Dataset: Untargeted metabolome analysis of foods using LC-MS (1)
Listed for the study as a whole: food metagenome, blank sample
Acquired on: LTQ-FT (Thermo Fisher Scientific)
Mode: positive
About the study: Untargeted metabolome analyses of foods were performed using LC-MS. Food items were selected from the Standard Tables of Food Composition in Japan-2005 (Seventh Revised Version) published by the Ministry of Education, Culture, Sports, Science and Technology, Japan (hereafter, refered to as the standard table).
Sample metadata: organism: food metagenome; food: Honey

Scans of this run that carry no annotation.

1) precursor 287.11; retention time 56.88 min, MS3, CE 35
mz	norm. int.
269.3586	521
243.0002	1000

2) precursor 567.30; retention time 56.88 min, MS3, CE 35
mz	norm. int.
549.2012	676
531.4805	59
456.2829	24
413.1658	126
320.6184	52
303.1629	1000
284.9936	185
267.1812	103
241.1594	28

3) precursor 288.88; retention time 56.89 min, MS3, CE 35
mz	norm. int.
271.1083	1000
259.1213	125
253.1384	409
225.1421	166
223.0435	228
196.9749	308
145.3013	75
119.1473	99
96.8344	58

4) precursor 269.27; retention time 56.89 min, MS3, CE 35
mz	norm. int.
253.3741	43
252.1021	36
213.1288	1000
211.9806	232

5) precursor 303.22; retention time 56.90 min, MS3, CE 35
mz	norm. int.
285.0324	1000
277.0888	458
267.2050	208
258.8665	213
257.2217	183
247.2069	100
245.1873	352
241.1335	496
199.0391	245

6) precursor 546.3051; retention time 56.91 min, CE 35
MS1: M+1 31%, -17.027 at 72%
mz	norm. int.
528.4783	159
518.5130	427
517.0591	169
510.1949	919
399.2920	1000
367.1780	113
349.0933	340
280.7443	125

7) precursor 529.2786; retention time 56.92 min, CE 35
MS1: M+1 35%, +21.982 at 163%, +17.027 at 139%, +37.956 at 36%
mz	norm. int.
527.4177	86
512.3874	48
511.2463	391
510.0865	22
499.8966	67
493.0345	438
483.8765	28
466.7582	22
439.3003	42
428.2048	53
409.4217	115
367.1394	39
264.9918	548
247.0633	1000
228.9658	142
184.1917	31

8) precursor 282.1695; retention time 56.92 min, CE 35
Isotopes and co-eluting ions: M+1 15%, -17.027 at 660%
mz	norm. int.
273.1397	39
264.8979	1000
264.2753	217
247.1613	71
201.0445	21
191.9697	31
136.0885	35

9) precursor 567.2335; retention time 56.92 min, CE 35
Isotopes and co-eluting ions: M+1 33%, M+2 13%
mz	norm. int.
558.1362	70
550.3255	32
549.3658	699
548.4202	101
536.2298	69
534.0320	34
531.4568	64
527.9897	30
521.6318	25
507.1891	34
505.3367	37
475.4135	24
413.1806	31
325.2163	27
320.9002	44
320.1414	34
303.1869	1000
285.1768	152
241.1725	47
239.1647	50
213.1740	42

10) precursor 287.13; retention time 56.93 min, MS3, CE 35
mz	norm. int.
271.8281	122
269.1729	1000
246.4411	176
231.1878	248
161.3394	171

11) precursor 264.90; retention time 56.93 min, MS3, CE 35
mz	norm. int.
247.0868	708
246.1805	1000
237.3031	463
235.9660	618
229.3274	215
219.1290	240
181.1028	357
164.9371	152
162.9890	381
112.3673	256
92.9576	342

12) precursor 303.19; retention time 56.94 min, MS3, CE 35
mz	norm. int.
285.0395	1000
267.2274	272
259.0276	214
247.1247	43
241.0444	128
239.2388	27

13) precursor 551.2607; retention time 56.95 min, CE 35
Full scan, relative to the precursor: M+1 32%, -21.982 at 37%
mz	norm. int.
533.1978	40
287.1494	1000

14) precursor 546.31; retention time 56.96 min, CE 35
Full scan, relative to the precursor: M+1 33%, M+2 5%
mz	norm. int.
536.7227	519
528.9707	1000
527.9796	441
516.2831	437
502.3677	843
498.2046	378
461.0231	590
448.2114	449
395.4808	311
384.2839	897
368.1257	407
281.9725	365
184.1059	365

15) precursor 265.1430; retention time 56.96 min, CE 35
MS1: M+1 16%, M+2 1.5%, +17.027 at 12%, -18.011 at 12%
mz	norm. int.
256.9654	24
248.1265	1000
238.2385	108
230.0040	134
221.1253	29
219.9873	362
216.0422	47
210.1634	97
205.1787	34
202.1063	61
192.1418	43
191.2195	34
188.1840	24
182.2348	28
168.2024	22
154.1872	23
152.1322	31
137.0930	42
128.0525	26

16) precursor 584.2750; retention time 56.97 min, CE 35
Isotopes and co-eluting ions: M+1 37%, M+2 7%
mz	norm. int.
566.3642	44
464.2776	29
438.2831	907
420.3281	1000

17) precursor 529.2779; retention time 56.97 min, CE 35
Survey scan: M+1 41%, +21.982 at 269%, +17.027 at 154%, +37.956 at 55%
mz	norm. int.
520.1173	271
512.1042	62
511.1072	844
509.6081	521
497.6013	538
493.3942	166
484.3892	191
483.4325	103
469.1600	90
449.1534	82
448.4452	56
438.4782	125
423.4398	97
394.9310	186
385.2211	194
377.3562	56
367.1960	265
359.3397	304
328.2734	71
327.2529	67
265.0715	1000
247.1017	362
159.2064	117

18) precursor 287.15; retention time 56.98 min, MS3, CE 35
mz	norm. int.
269.1020	1000
228.9632	151

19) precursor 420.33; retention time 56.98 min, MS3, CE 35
mz	norm. int.
275.2917	656
274.2792	457
256.9669	20
218.2536	178
217.2402	1000
209.0794	25
204.1850	869
203.1418	831
146.9095	188

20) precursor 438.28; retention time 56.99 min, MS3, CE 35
mz	norm. int.
421.3442	240
420.3710	109
318.3263	75
292.2155	522
275.1238	121
274.4687	23
218.2636	69
204.0326	1000
146.8915	57

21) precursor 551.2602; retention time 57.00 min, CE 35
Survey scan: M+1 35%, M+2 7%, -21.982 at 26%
mz	norm. int.
533.3259	41
378.7086	25
287.1392	1000

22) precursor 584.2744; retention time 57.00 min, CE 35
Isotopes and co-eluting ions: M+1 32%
mz	norm. int.
566.0729	49
464.1923	28
438.3670	960
420.3509	1000

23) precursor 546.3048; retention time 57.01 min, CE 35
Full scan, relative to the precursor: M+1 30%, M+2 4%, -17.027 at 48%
mz	norm. int.
529.2248	1000
528.1148	627
525.3834	332
502.2214	239
488.1634	142
487.2072	598
486.0397	493
445.1970	116
385.2047	85
335.2046	470
282.1705	108

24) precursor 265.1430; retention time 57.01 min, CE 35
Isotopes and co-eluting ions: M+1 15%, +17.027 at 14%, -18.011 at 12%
mz	norm. int.
257.0037	35
249.2328	32
248.0251	1000
245.7483	37
238.2966	22
229.9560	212
225.1442	84
223.1553	48
220.0797	164
209.9973	42
208.9889	39
206.1429	76
202.1618	33
188.0875	24
181.9732	28
176.1819	34
150.9188	23
140.9776	20
119.9738	25

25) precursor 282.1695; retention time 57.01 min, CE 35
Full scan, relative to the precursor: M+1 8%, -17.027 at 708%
mz	norm. int.
265.0067	1000
252.0111	88
250.9143	49
247.1470	139
245.9030	23
220.8584	21
201.2462	46
192.1374	25
174.1757	29

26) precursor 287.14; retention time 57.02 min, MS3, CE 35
mz	norm. int.
269.2968	980
205.0015	1000
171.2325	354

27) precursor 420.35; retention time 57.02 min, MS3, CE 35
mz	norm. int.
275.2253	749
274.2533	187
257.5220	64
218.1850	125
217.2329	1000
204.1201	738
203.1773	718
146.9394	246

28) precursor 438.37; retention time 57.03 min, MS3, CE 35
mz	norm. int.
421.4385	655
304.7348	44
301.3179	38
292.3217	929
275.4036	178
221.1998	183
218.2675	92
204.0814	1000
146.9646	145

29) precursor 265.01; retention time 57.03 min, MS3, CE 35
mz	norm. int.
247.1384	558
246.3921	394
236.0764	104
229.2223	397
219.0919	1000
204.3409	173
175.3132	314

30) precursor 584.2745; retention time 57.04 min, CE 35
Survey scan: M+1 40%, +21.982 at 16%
mz	norm. int.
528.1887	46
523.6166	28
438.3271	1000
420.3925	918
300.1788	38
